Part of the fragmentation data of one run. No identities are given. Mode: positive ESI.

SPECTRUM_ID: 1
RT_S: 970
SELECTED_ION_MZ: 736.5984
245.158:0.07
378.289:0.55
378.791:0.27
379.293:0.07
381.298:1.00
382.301:0.20
557.443:0.29
557.944:0.23
558.448:0.08
END

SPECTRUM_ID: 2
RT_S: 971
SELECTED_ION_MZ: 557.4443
85.101:0.06
95.085:0.05
112.028:0.32
131.002:0.14
197.128:0.12
223.049:0.22
245.158:0.70
254.165:0.10
323.225:0.17
324.227:0.05
341.237:0.15
341.306:0.07
359.247:0.08
378.289:1.00
378.791:0.41
379.292:0.10
415.274:0.23
557.443:0.81
END

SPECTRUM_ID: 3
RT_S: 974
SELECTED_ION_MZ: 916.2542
378.289:1.00
378.790:0.47
379.292:0.13
557.443:0.41
557.944:0.30
558.446:0.12
END

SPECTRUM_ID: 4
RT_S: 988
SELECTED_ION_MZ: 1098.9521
155.070:0.07
1095.939:0.04
1098.948:1.00
END

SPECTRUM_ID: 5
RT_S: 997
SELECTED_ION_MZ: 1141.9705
155.070:0.05
1139.481:0.07
1141.969:1.00
END

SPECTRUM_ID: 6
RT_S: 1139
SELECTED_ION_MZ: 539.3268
123.116:0.04
441.217:0.18
497.281:0.23
498.285:0.08
539.326:1.00
END

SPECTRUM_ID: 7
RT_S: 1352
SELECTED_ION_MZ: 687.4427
685.434:1.00
687.441:0.16
END

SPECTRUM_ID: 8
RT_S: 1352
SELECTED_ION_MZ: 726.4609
685.435:1.00
686.439:0.42
687.442:0.10
END

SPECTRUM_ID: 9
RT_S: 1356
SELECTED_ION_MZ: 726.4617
120.966:0.11
164.009:0.07
413.277:0.18
414.283:0.05
685.437:1.00
686.441:0.48
687.443:0.10
END

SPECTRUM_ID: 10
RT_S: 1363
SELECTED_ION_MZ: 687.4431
685.434:1.00
687.441:0.16
END

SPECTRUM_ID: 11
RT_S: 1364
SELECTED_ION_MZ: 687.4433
685.434:1.00
687.441:0.14
END

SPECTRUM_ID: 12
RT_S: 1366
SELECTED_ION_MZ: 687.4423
685.436:1.00
687.442:0.16
END

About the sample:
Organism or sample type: Burkholderia
Mass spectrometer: impact
This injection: extract: ethyl acetate; strain: Burkholderia cenocepacia K56-2; genotype: wild type; medium: LB
Dataset: Burkholderia trimethoprim LB
Repository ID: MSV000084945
